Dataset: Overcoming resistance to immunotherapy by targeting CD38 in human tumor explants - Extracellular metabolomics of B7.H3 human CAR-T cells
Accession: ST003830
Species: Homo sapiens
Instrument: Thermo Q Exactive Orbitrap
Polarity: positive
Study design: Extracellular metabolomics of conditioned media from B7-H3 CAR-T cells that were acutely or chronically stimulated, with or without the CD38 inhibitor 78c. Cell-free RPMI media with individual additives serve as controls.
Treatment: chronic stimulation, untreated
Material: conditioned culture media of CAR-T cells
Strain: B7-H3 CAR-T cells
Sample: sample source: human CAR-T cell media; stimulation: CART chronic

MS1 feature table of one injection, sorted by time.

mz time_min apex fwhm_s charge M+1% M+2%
713.609 1.70 9.0e5 9 - - -
369.352 1.70 8.8e5 14 1 34 91
427.303 1.70 8.5e5 18 1 24 -
614.572 1.70 7.1e5 14 1 35 -
480.316 1.70 6.9e5 9 - - -
701.559 1.70 6.5e5 13 1 53 -
811.668 1.70 5.7e5 14 1 54 -
732.553 1.70 5.5e5 15 - - -
512.417 1.70 5.5e5 14 1 32 -
807.574 1.70 5.2e5 12 - - -
373.295 1.70 4.8e5 14 - - -
438.379 1.70 4.7e5 16 - - -
584.243 1.70 4.5e5 13 - - -
405.321 1.70 4.4e5 15 - - -
813.684 1.70 4.3e5 16 1 54 -
785.652 1.70 4.2e5 15 1 38 -
394.353 1.70 3.7e5 17 - - -
393.334 1.70 3.0e5 9 - - -
731.606 1.70 3.0e5 13 - - -
451.289 1.70 2.9e5 10 - - -
612.186 1.70 2.8e5 21 - - -
685.578 1.72 7.5e5 9 - - -
424.364 1.72 6.7e5 13 - - -
390.322 1.72 6.1e5 15 - - -
357.147 1.72 4.2e5 15 - - -
331.284 1.72 4.0e5 15 - - -
691.529 1.72 3.6e5 12 - - -
460.294 1.72 3.0e5 12 - - -
798.533 1.72 3.0e5 10 - - -
482.406 1.72 2.9e5 17 - - -
343.154 1.74 1.5e6 15 1 21 -
473.265 1.74 6.8e5 15 1 25 -
770.501 1.74 6.4e5 12 1 51 -
487.281 1.74 6.1e5 10 1 39 -
610.184 1.74 4.7e5 20 - - -
85.076 1.74 3.5e5 10 - - -
440.212 1.74 3.4e5 15 - - -
460.270 1.76 1.5e6 13 - - -
135.081 1.76 1.3e6 16 - - -
362.290 1.76 1.3e6 14 1 20 -
